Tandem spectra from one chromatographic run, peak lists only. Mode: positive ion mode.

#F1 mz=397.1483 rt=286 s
365.176: 1.00
157.079: 0.71
337.144: 0.69
199.174: 0.69
305.116: 0.68
323.130: 0.65
293.991: 0.63
261.133: 0.61
211.946: 0.61
277.119: 0.59
114.032: 0.57

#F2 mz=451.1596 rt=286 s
451.164: 1.00
419.183: 0.05
419.138: 0.03
373.142: 0.02
407.130: 0.02
359.121: 0.02
391.151: 0.02
433.197: 0.01
407.172: 0.01
391.191: 0.01
363.155: 0.01
184.967: 0.01
149.993: 0.01
445.881: 0.01
97.887: 0.01
203.820: 0.01
383.158: 0.01
401.136: 0.01

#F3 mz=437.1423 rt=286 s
437.139: 1.00
405.170: 0.05
405.123: 0.02
377.134: 0.02
377.174: 0.02
419.136: 0.02
375.142: 0.02
363.158: 0.01
419.183: 0.01
419.224: 0.01
387.153: 0.01
405.207: 0.01
361.173: 0.01
157.992: 0.01
355.359: 0.01
137.088: 0.01
331.129: 0.01
140.854: 0.01

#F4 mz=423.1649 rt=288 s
363.154: 1.00
391.188: 0.98
391.152: 0.95
349.137: 0.50
405.163: 0.46
331.128: 0.38
373.138: 0.37
359.159: 0.33
363.111: 0.30
345.138: 0.26
405.204: 0.22
377.167: 0.22
303.090: 0.21
289.106: 0.20
378.154: 0.20
317.107: 0.19
271.095: 0.18
405.117: 0.18

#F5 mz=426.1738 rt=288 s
345.686: 1.00
199.065: 0.82
282.794: 0.64
322.668: 0.64
213.810: 0.64
248.001: 0.63
349.253: 0.61
382.166: 0.60
116.068: 0.59
322.262: 0.58
170.951: 0.56
52.023: 0.56
52.078: 0.54
68.079: 0.54
74.942: 0.53

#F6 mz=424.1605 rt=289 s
393.170: 1.00
351.155: 0.63
365.129: 0.48
315.085: 0.47
333.143: 0.42
361.130: 0.40
393.127: 0.40
287.091: 0.30
242.924: 0.29
244.724: 0.29
252.260: 0.28
109.141: 0.26
162.847: 0.26
91.063: 0.26
329.102: 0.26
408.795: 0.25
183.936: 0.25
96.996: 0.24

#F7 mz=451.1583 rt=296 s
451.162: 1.00
419.185: 0.05
419.140: 0.02
391.150: 0.02
377.174: 0.01
433.151: 0.01
433.198: 0.01
363.157: 0.01
391.190: 0.01
407.221: 0.01
50.028: 0.01
377.129: 0.01
407.173: 0.01
359.168: 0.01
409.794: 0.01
171.088: 0.01
327.165: 0.01
59.998: 0.01

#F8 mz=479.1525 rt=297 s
479.148: 1.00
447.128: 0.02
447.174: 0.02
435.161: 0.02
435.213: 0.01
419.135: 0.01
361.048: 0.01
127.100: 0.01
191.196: 0.01
275.920: 0.01
325.241: 0.01
418.241: 0.01
288.261: 0.01
174.886: 0.01
373.221: 0.01
182.843: 0.01
386.405: 0.01
194.237: 0.01

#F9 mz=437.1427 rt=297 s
437.138: 1.00
405.168: 0.03
377.173: 0.02
405.120: 0.02
377.130: 0.02
419.137: 0.01
345.144: 0.01
363.159: 0.01
419.218: 0.01
182.844: 0.01
393.151: 0.01
377.211: 0.01
355.129: 0.01
226.241: 0.01
197.233: 0.01
185.082: 0.01
305.095: 0.01
367.254: 0.01

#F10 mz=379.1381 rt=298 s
379.135: 1.00
347.160: 0.06
319.126: 0.05
319.164: 0.04
347.123: 0.03
347.197: 0.02
305.147: 0.02
361.176: 0.02
337.145: 0.02
251.100: 0.01
337.109: 0.01
224.089: 0.01
301.112: 0.01
305.114: 0.01
213.992: 0.01
165.088: 0.01
355.860: 0.01
241.083: 0.01

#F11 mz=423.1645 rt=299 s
391.149: 1.00
363.157: 0.64
405.164: 0.47
345.136: 0.38
331.126: 0.32
349.143: 0.32
391.105: 0.31
391.190: 0.27
373.133: 0.25
363.112: 0.23
313.107: 0.18
327.124: 0.18
359.158: 0.18
303.089: 0.17
405.117: 0.17
359.120: 0.17
303.124: 0.17
275.128: 0.16

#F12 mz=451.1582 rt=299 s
451.161: 1.00
419.183: 0.03
391.146: 0.03
419.140: 0.02
433.150: 0.02
433.197: 0.01
359.127: 0.01
419.096: 0.01
377.173: 0.01
389.159: 0.01
359.164: 0.01
366.260: 0.01
280.121: 0.01
383.397: 0.01
308.167: 0.01
264.872: 0.01
405.172: 0.01
379.110: 0.01

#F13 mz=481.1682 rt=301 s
481.172: 1.00
449.144: 0.06
389.133: 0.05
463.160: 0.05
421.157: 0.04
449.194: 0.04
449.102: 0.03
361.138: 0.03
407.142: 0.03
463.213: 0.03
403.147: 0.02
207.063: 0.02
359.154: 0.02
431.137: 0.02
231.100: 0.02
375.115: 0.02
437.178: 0.02
267.084: 0.01

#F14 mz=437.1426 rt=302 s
437.136: 1.00
405.165: 0.03
405.122: 0.02
377.129: 0.02
393.150: 0.02
405.206: 0.01
387.158: 0.01
377.172: 0.01
363.156: 0.01
375.140: 0.01
328.668: 0.01
419.128: 0.01
409.132: 0.01
348.712: 0.01
69.920: 0.01
125.879: 0.01
80.027: 0.01
233.271: 0.01

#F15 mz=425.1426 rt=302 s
393.174: 1.00
393.119: 0.63
365.136: 0.55
329.103: 0.47
333.148: 0.42
315.086: 0.41
351.157: 0.39
87.958: 0.28
347.159: 0.28
77.087: 0.28
192.207: 0.28
333.095: 0.26
361.136: 0.26
97.898: 0.26
53.006: 0.25
89.117: 0.25
85.030: 0.24
77.888: 0.24

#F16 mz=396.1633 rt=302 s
337.147: 1.00
365.144: 0.78
365.175: 0.78
379.153: 0.60
323.127: 0.57
337.109: 0.57
305.151: 0.49
369.135: 0.41
337.178: 0.40
309.114: 0.37
305.115: 0.36
369.175: 0.34
347.129: 0.34
323.164: 0.31
189.090: 0.28
347.165: 0.27
309.147: 0.26
365.207: 0.24

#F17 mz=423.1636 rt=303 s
391.148: 1.00
363.153: 0.77
349.139: 0.60
331.127: 0.55
345.131: 0.37
363.109: 0.33
359.120: 0.30
391.099: 0.29
327.121: 0.27
373.133: 0.27
377.168: 0.26
391.187: 0.26
285.111: 0.26
405.158: 0.25
299.126: 0.24
289.109: 0.23
361.163: 0.23
313.110: 0.21

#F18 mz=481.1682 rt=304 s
481.172: 1.00
449.146: 0.06
389.134: 0.03
463.165: 0.03
449.197: 0.03
375.158: 0.03
403.148: 0.03
421.161: 0.02
371.120: 0.02
377.120: 0.01
437.138: 0.01
241.987: 0.01
75.967: 0.01
180.136: 0.01
61.895: 0.01
68.006: 0.01
176.113: 0.01
124.075: 0.01

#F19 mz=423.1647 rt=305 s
391.150: 1.00
363.156: 0.74
405.161: 0.39
349.141: 0.39
345.135: 0.38
363.109: 0.36
331.125: 0.33
379.135: 0.26
391.188: 0.23
327.121: 0.23
377.168: 0.23
299.128: 0.22
391.108: 0.22
285.111: 0.21
373.129: 0.20
295.094: 0.19
313.110: 0.19
321.145: 0.18

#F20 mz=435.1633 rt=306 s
403.147: 1.00
375.153: 0.50
403.188: 0.49
391.136: 0.48
403.101: 0.35
329.112: 0.33
417.200: 0.32
123.998: 0.30
343.126: 0.29
361.140: 0.27
185.030: 0.21
348.373: 0.20
313.679: 0.19
145.982: 0.19
145.970: 0.18
407.125: 0.18
227.930: 0.17
301.692: 0.17

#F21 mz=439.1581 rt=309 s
439.159: 1.00
379.144: 0.09
407.140: 0.08
407.182: 0.06
347.119: 0.06
319.119: 0.05
329.104: 0.04
421.155: 0.04
283.095: 0.04
259.096: 0.03
365.134: 0.03
311.129: 0.03
126.109: 0.03
343.117: 0.03
303.083: 0.02
54.958: 0.02
203.988: 0.02
263.125: 0.02

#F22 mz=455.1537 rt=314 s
455.155: 1.00
308.805: 0.02
395.125: 0.02
407.963: 0.02
160.837: 0.02
53.065: 0.02

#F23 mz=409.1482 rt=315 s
409.145: 1.00
377.175: 0.05
377.135: 0.05
349.125: 0.04
331.119: 0.03
299.091: 0.02
317.148: 0.02
317.102: 0.02
345.141: 0.02
271.132: 0.02
289.108: 0.02
271.094: 0.02
287.127: 0.02
221.080: 0.02
352.142: 0.02
219.099: 0.01
391.132: 0.01
390.946: 0.01

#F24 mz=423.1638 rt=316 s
423.170: 1.00
391.150: 0.12
363.151: 0.10
331.123: 0.06
285.111: 0.06
405.165: 0.05
391.195: 0.05
345.129: 0.05
391.101: 0.04
359.118: 0.04
327.122: 0.04
349.137: 0.03
259.095: 0.03
303.123: 0.03
377.161: 0.03
313.107: 0.03
363.106: 0.03
299.093: 0.03

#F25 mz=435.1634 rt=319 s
435.169: 1.00
375.157: 0.03
403.148: 0.03
403.192: 0.02
391.177: 0.01
335.122: 0.01
361.139: 0.01
391.138: 0.01
417.206: 0.01
417.162: 0.01
375.114: 0.01
321.879: 0.01
228.071: 0.01
229.761: 0.01
247.093: 0.01
343.132: 0.01
89.114: 0.01
238.281: 0.01

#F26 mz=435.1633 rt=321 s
435.169: 1.00
403.149: 0.04
375.156: 0.03
403.101: 0.02
343.129: 0.02
403.189: 0.02
417.160: 0.01
375.113: 0.01
417.112: 0.01
425.897: 0.01
373.162: 0.01
335.122: 0.01
361.177: 0.01
161.967: 0.01
161.152: 0.01
261.745: 0.01
318.138: 0.01
316.686: 0.01

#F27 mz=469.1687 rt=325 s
469.168: 1.00
452.041: 0.06
141.029: 0.05
275.742: 0.05
59.091: 0.04
50.025: 0.04
434.285: 0.04
336.959: 0.04
157.939: 0.04

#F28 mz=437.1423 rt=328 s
405.111: 1.00
377.135: 0.90
405.168: 0.83
419.135: 0.59
393.152: 0.56
196.133: 0.42
373.139: 0.37
405.209: 0.34
99.995: 0.31
363.109: 0.29
113.070: 0.27
377.173: 0.26
129.942: 0.26
373.179: 0.25
146.092: 0.25
259.153: 0.24
260.008: 0.23
66.043: 0.23

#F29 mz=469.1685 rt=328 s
469.173: 1.00
391.151: 0.06
59.890: 0.05
169.976: 0.05
164.853: 0.04
124.139: 0.04
119.039: 0.04
415.810: 0.04
216.810: 0.04
151.883: 0.04
125.881: 0.04
65.011: 0.04
66.924: 0.03

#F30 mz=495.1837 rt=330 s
55.016: 1.00
55.020: 0.77
463.125: 0.49
477.170: 0.39
451.156: 0.26
435.129: 0.23
433.188: 0.21
174.985: 0.15
433.140: 0.15
435.180: 0.14
419.132: 0.14
249.211: 0.13
463.216: 0.13
467.146: 0.13
364.315: 0.13
149.876: 0.13
165.979: 0.12
150.992: 0.12

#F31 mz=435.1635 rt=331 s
435.168: 1.00
403.150: 0.03
375.158: 0.02
391.137: 0.02
335.122: 0.02
417.157: 0.01
403.102: 0.01
373.164: 0.01
347.157: 0.01
403.190: 0.01
361.136: 0.01
373.127: 0.01
261.951: 0.01
120.976: 0.01
203.070: 0.01
300.130: 0.01
59.065: 0.01
150.805: 0.01

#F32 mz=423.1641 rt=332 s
423.168: 1.00
391.151: 0.03
363.156: 0.03
391.190: 0.02
379.140: 0.02
349.178: 0.02
391.102: 0.02
331.129: 0.02
359.125: 0.01
349.056: 0.01
359.164: 0.01
287.759: 0.01
284.012: 0.01
68.939: 0.01
359.206: 0.01
62.049: 0.01
71.893: 0.01
129.897: 0.01

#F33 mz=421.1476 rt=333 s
421.144: 1.00
389.127: 0.03
389.176: 0.02
361.138: 0.01
403.136: 0.01
377.156: 0.01
361.176: 0.01
343.118: 0.01
403.185: 0.01
407.997: 0.01
167.928: 0.01
329.106: 0.01
107.883: 0.01
359.147: 0.01
381.809: 0.01
172.929: 0.01
56.046: 0.01

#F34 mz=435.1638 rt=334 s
435.168: 1.00
403.146: 0.02
391.176: 0.01
417.162: 0.01
403.191: 0.01
403.102: 0.01
391.136: 0.01
385.146: 0.01
357.143: 0.01
433.000: 0.01
361.143: 0.01
417.248: 0.01
361.182: 0.01
202.870: 0.01
152.025: 0.01
298.910: 0.01
84.055: 0.01
343.132: 0.01

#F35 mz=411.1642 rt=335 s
411.161: 1.00
319.118: 0.07
279.133: 0.06
221.091: 0.06
145.048: 0.06
235.107: 0.06
301.107: 0.05
127.038: 0.05
253.117: 0.05
347.125: 0.05
351.159: 0.05
379.156: 0.05
273.111: 0.05
236.091: 0.04
337.140: 0.04
259.093: 0.03
127.121: 0.03
104.140: 0.03

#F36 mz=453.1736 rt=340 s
421.111: 1.00
421.157: 0.55
409.147: 0.54
393.150: 0.52
361.144: 0.38
349.125: 0.37
435.169: 0.36
391.176: 0.30
325.106: 0.23
171.816: 0.22
210.935: 0.22
429.764: 0.21
194.825: 0.21
130.893: 0.20
282.789: 0.20
271.146: 0.20
193.883: 0.20
182.846: 0.20

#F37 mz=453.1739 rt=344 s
421.112: 1.00
421.155: 0.81
393.117: 0.74
435.160: 0.64
361.145: 0.58
409.147: 0.50
393.170: 0.49
420.166: 0.48
360.144: 0.46
391.177: 0.43
393.211: 0.34
346.239: 0.32
349.127: 0.30
403.131: 0.30
183.934: 0.26
71.061: 0.25
152.031: 0.25
152.883: 0.24

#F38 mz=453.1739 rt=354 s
393.169: 1.00
393.119: 0.97
421.156: 0.86
421.111: 0.82
435.165: 0.70
409.150: 0.57
391.173: 0.52
349.128: 0.41
161.071: 0.30
159.095: 0.28
200.919: 0.27
174.878: 0.27
303.087: 0.27
363.001: 0.26
109.909: 0.26
261.076: 0.25
72.018: 0.25
344.008: 0.25

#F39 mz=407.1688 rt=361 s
407.172: 1.00
375.153: 0.05
347.157: 0.03
375.099: 0.03
363.138: 0.03
329.139: 0.02
315.125: 0.02
301.145: 0.02
311.129: 0.02
273.112: 0.02
303.121: 0.02
347.113: 0.02
375.196: 0.02
365.140: 0.01
287.128: 0.01
205.084: 0.01
283.133: 0.01
333.143: 0.01

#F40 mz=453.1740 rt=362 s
453.180: 1.00
421.152: 0.03
421.110: 0.02
420.167: 0.01
391.174: 0.01
379.192: 0.01
332.148: 0.01
393.151: 0.01
221.039: 0.01
435.168: 0.01
145.835: 0.01
78.945: 0.01
396.713: 0.01
125.067: 0.01
393.174: 0.01
112.030: 0.01
370.431: 0.01
229.022: 0.01

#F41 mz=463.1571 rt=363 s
463.151: 1.00
419.167: 0.02
431.128: 0.02
307.135: 0.01
339.163: 0.01
387.142: 0.01
403.183: 0.01
403.138: 0.01
262.216: 0.01
153.054: 0.01
185.036: 0.01

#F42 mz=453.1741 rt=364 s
453.179: 1.00
421.156: 0.03
421.111: 0.02
435.166: 0.02
409.149: 0.02
349.125: 0.02
393.112: 0.02
347.156: 0.01
391.170: 0.01
420.164: 0.01
343.157: 0.01
289.981: 0.01
425.158: 0.01
421.202: 0.01
79.014: 0.01
314.243: 0.01
142.085: 0.01
319.134: 0.01

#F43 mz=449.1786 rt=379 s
449.185: 1.00
417.155: 0.02
389.167: 0.01
432.002: 0.01
405.189: 0.01
417.114: 0.01
431.169: 0.01
387.179: 0.01
341.284: 0.01
188.128: 0.01
259.096: 0.01
389.119: 0.01
63.902: 0.01

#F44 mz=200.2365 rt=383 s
200.237: 1.00
177.070: 0.02
116.143: 0.01
195.081: 0.01

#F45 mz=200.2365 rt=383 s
200.237: 1.00
177.069: 0.02
116.143: 0.01

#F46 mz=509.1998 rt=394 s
509.195: 1.00
477.137: 0.03
477.187: 0.03
449.141: 0.02
465.175: 0.02
491.188: 0.02
504.000: 0.01
466.206: 0.01
435.797: 0.01
149.085: 0.01
82.077: 0.01
184.813: 0.01
345.000: 0.01
197.236: 0.01
414.782: 0.01
331.066: 0.01
83.906: 0.01

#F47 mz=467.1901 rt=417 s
51.910: 1.00
51.906: 0.72
435.169: 0.67
449.181: 0.46
407.184: 0.31
456.002: 0.30
423.201: 0.29
269.117: 0.24
434.185: 0.21
207.065: 0.20
205.086: 0.19
393.175: 0.19
347.162: 0.14
51.908: 0.14
127.124: 0.14
363.144: 0.13
329.139: 0.13
266.123: 0.13

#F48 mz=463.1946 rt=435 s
333.214: 1.00
431.171: 0.94
419.207: 0.58
147.091: 0.58
456.000: 0.41
419.166: 0.36
445.184: 0.31
430.188: 0.27

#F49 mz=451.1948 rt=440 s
419.170: 1.00
391.180: 0.76
331.155: 0.75
341.137: 0.69
359.146: 0.65
313.145: 0.61
373.160: 0.54
377.163: 0.52
331.118: 0.50
299.129: 0.46
313.109: 0.42
345.135: 0.41
327.124: 0.40
285.113: 0.39
355.154: 0.38
239.107: 0.38
345.174: 0.37
50.020: 0.37

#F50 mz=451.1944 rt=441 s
419.171: 1.00
359.148: 0.93
373.167: 0.79
313.142: 0.75
391.181: 0.72
341.137: 0.69
299.127: 0.63
331.154: 0.58
327.121: 0.57
391.131: 0.51
377.162: 0.46
271.132: 0.44
317.137: 0.42
285.111: 0.42
387.144: 0.41
345.136: 0.40
313.106: 0.40
433.188: 0.40

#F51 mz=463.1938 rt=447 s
463.200: 1.00
431.168: 0.02
419.209: 0.01
403.176: 0.01
445.183: 0.01
389.161: 0.01
456.001: 0.01

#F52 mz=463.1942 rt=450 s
431.166: 1.00
375.139: 0.87
455.998: 0.56
403.176: 0.50
419.204: 0.49
445.185: 0.40
419.165: 0.40
403.135: 0.40
371.148: 0.34

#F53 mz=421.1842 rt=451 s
421.187: 1.00
389.157: 0.13
361.164: 0.10
343.153: 0.09
329.137: 0.09
311.126: 0.08
301.142: 0.08
283.131: 0.07
315.158: 0.06
269.117: 0.05
287.126: 0.05
329.100: 0.05
371.147: 0.05
347.147: 0.05
315.121: 0.04
301.106: 0.04
357.131: 0.04
255.101: 0.04

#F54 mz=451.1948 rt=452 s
451.201: 1.00
419.171: 0.06
359.147: 0.05
313.141: 0.05
341.136: 0.04
391.180: 0.04
331.153: 0.04
299.126: 0.04
327.121: 0.04
271.131: 0.03
285.148: 0.03
373.161: 0.03
345.132: 0.03
377.159: 0.03
317.138: 0.03
313.105: 0.02
257.115: 0.02
285.114: 0.02

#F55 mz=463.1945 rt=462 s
463.197: 1.00
431.168: 0.04
371.151: 0.02
343.155: 0.02
403.178: 0.02
419.206: 0.02
311.129: 0.02
325.144: 0.02
353.139: 0.02
385.165: 0.01
297.150: 0.01
353.177: 0.01
329.140: 0.01
385.205: 0.01
389.164: 0.01
297.114: 0.01
445.186: 0.01
283.134: 0.01

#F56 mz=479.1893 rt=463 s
479.185: 1.00
447.157: 0.04
419.166: 0.03
387.140: 0.02
306.106: 0.02
369.165: 0.02
313.145: 0.02
299.131: 0.02
369.135: 0.02
327.160: 0.02
359.146: 0.02
341.140: 0.02
355.119: 0.01
327.124: 0.01
435.200: 0.01
355.157: 0.01
341.177: 0.01
267.103: 0.01

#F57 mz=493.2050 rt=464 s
493.209: 1.00
461.178: 0.13
462.177: 0.02
449.222: 0.01
341.141: 0.01
401.163: 0.01
475.202: 0.01
383.152: 0.01
323.129: 0.01
373.166: 0.01
54.912: 0.01
205.085: 0.01
355.156: 0.01
387.186: 0.01
231.102: 0.01
359.148: 0.01
429.160: 0.01
433.194: 0.01

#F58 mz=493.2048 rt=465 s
493.209: 1.00
461.178: 0.18
462.180: 0.03
433.187: 0.02
417.186: 0.01
355.152: 0.01
449.218: 0.01
313.144: 0.01
373.166: 0.01
383.148: 0.01
341.140: 0.01
54.912: 0.01
359.151: 0.01

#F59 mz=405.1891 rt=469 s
405.192: 1.00
345.169: 0.21
313.142: 0.18
373.164: 0.18
327.158: 0.17
285.147: 0.15
345.132: 0.12
331.153: 0.11
285.111: 0.11
299.127: 0.10
299.161: 0.10
295.132: 0.09
313.106: 0.09
267.137: 0.09
271.132: 0.09
373.127: 0.08
355.153: 0.08
387.178: 0.07

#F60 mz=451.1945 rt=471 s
451.197: 1.00
359.148: 0.06
419.167: 0.06
391.179: 0.05
299.127: 0.05
331.154: 0.05
313.143: 0.05
341.138: 0.04
327.122: 0.04
271.131: 0.03
317.138: 0.03
373.164: 0.03
285.146: 0.03
281.116: 0.03
377.159: 0.03
285.114: 0.03
257.117: 0.03
345.168: 0.03

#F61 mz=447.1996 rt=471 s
447.206: 1.00
355.154: 0.07
369.171: 0.06
415.175: 0.06
387.181: 0.06
327.160: 0.06
337.144: 0.05
341.175: 0.04
295.133: 0.04
327.123: 0.04
309.149: 0.04
373.166: 0.04
341.139: 0.04
355.117: 0.03
397.160: 0.03
313.144: 0.03
323.128: 0.03
309.113: 0.03

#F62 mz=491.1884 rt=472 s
491.181: 1.00
459.155: 0.03
339.122: 0.02
357.170: 0.01
431.162: 0.01
371.146: 0.01
459.205: 0.01
381.169: 0.01
447.198: 0.01
353.138: 0.01
343.155: 0.01
353.175: 0.01
431.209: 0.01
339.160: 0.01
399.142: 0.01
371.184: 0.01
473.216: 0.01
311.162: 0.01

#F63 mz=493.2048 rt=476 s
493.208: 1.00
461.178: 0.05
369.130: 0.02
341.137: 0.02
355.155: 0.02
401.155: 0.02
383.147: 0.01
433.189: 0.01
373.166: 0.01
351.158: 0.01
323.126: 0.01
449.216: 0.01
337.143: 0.01
480.003: 0.01
295.132: 0.01
327.159: 0.01
475.196: 0.01
309.112: 0.01

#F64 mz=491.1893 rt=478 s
459.154: 1.00
431.163: 0.53
367.154: 0.43
447.197: 0.42
479.995: 0.42
353.173: 0.41
353.137: 0.40
339.159: 0.40
473.220: 0.39
371.150: 0.39
381.168: 0.39
325.142: 0.36
413.195: 0.32
311.126: 0.31
459.208: 0.30
385.165: 0.30
357.131: 0.30
339.122: 0.28

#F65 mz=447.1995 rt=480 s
447.205: 1.00
355.156: 0.07
415.174: 0.06
387.184: 0.06
369.172: 0.06
327.161: 0.05
309.150: 0.05
341.176: 0.04
337.145: 0.04
323.129: 0.04
373.166: 0.03
327.124: 0.03
341.140: 0.03
313.144: 0.03
387.145: 0.03
295.134: 0.03
281.117: 0.03
299.128: 0.03

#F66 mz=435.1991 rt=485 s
435.205: 1.00
375.181: 0.09
357.170: 0.09
343.154: 0.09
403.175: 0.09
325.144: 0.08
297.148: 0.07
315.159: 0.07
283.133: 0.06
329.171: 0.06
315.127: 0.05
301.143: 0.05
329.146: 0.05
361.166: 0.05
389.196: 0.04
311.128: 0.04
343.118: 0.04
385.162: 0.04

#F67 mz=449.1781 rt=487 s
357.172: 1.00
389.197: 0.84
389.157: 0.83
371.187: 0.81
357.135: 0.78
329.140: 0.78
339.161: 0.77
417.195: 0.77
311.129: 0.64
329.177: 0.59
311.165: 0.59
343.155: 0.57
375.182: 0.57
297.115: 0.55
417.144: 0.55
297.149: 0.51
339.124: 0.49
315.127: 0.48

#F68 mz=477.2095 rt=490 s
53.023: 1.00
445.183: 0.61
53.019: 0.59
417.192: 0.52
339.158: 0.41
325.143: 0.41
367.155: 0.39
399.180: 0.39
357.172: 0.38
385.164: 0.38
343.154: 0.37
353.138: 0.34
433.223: 0.34
403.173: 0.31
297.148: 0.30
371.148: 0.28
371.184: 0.27
279.139: 0.26

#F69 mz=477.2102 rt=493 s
477.216: 1.00
53.023: 0.06
445.185: 0.03
53.019: 0.03
385.166: 0.03
339.161: 0.03
417.192: 0.02
325.145: 0.02
353.141: 0.02
367.152: 0.02
403.175: 0.02
399.176: 0.02
357.168: 0.02
385.203: 0.02
367.189: 0.02
297.149: 0.01
371.189: 0.01
371.146: 0.01

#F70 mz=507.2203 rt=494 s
475.194: 1.00
463.233: 0.09
431.205: 0.09
489.215: 0.09
447.210: 0.09
476.199: 0.08
433.187: 0.07
365.139: 0.07
504.004: 0.06
313.144: 0.06
327.160: 0.06
309.148: 0.05
337.144: 0.05
369.170: 0.05
245.118: 0.05
341.139: 0.05
415.180: 0.05
493.162: 0.05

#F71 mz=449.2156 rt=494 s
449.218: 1.00
357.171: 0.10
371.187: 0.09
339.160: 0.09
389.157: 0.08
417.194: 0.08
329.139: 0.07
311.165: 0.07
389.199: 0.07
315.159: 0.07
343.155: 0.07
297.149: 0.07
311.128: 0.06
325.144: 0.06
329.175: 0.06
269.117: 0.06
283.132: 0.06
297.113: 0.06

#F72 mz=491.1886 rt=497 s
491.192: 1.00
459.162: 0.03
459.211: 0.03
447.194: 0.03
367.154: 0.02
381.166: 0.02
399.183: 0.02
353.175: 0.02
431.215: 0.02
431.158: 0.02
339.159: 0.02
371.150: 0.02
480.001: 0.02
385.165: 0.01
325.143: 0.01
371.187: 0.01
413.197: 0.01
353.138: 0.01

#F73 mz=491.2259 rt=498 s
491.229: 1.00
459.164: 0.05
459.214: 0.04
339.160: 0.04
367.151: 0.04
353.175: 0.04
431.211: 0.03
447.191: 0.03
381.170: 0.03
417.190: 0.03
399.182: 0.03
479.999: 0.03
371.185: 0.03
325.143: 0.03
413.197: 0.03
283.132: 0.02
371.150: 0.02
257.116: 0.02

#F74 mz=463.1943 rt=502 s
463.190: 1.00
431.163: 0.02
371.148: 0.02
403.172: 0.02
343.154: 0.02
371.186: 0.02
311.127: 0.02
325.143: 0.02
353.140: 0.01
339.159: 0.01
357.169: 0.01
311.164: 0.01
297.147: 0.01
353.167: 0.01
329.168: 0.01
431.208: 0.01
389.158: 0.01
419.204: 0.01

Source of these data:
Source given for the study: environmental samples
Acquired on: Q Exactive
This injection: material: deep seawater dissolved organic matter; setting: Station M, Pacific, deep water (>500 m)
Dataset: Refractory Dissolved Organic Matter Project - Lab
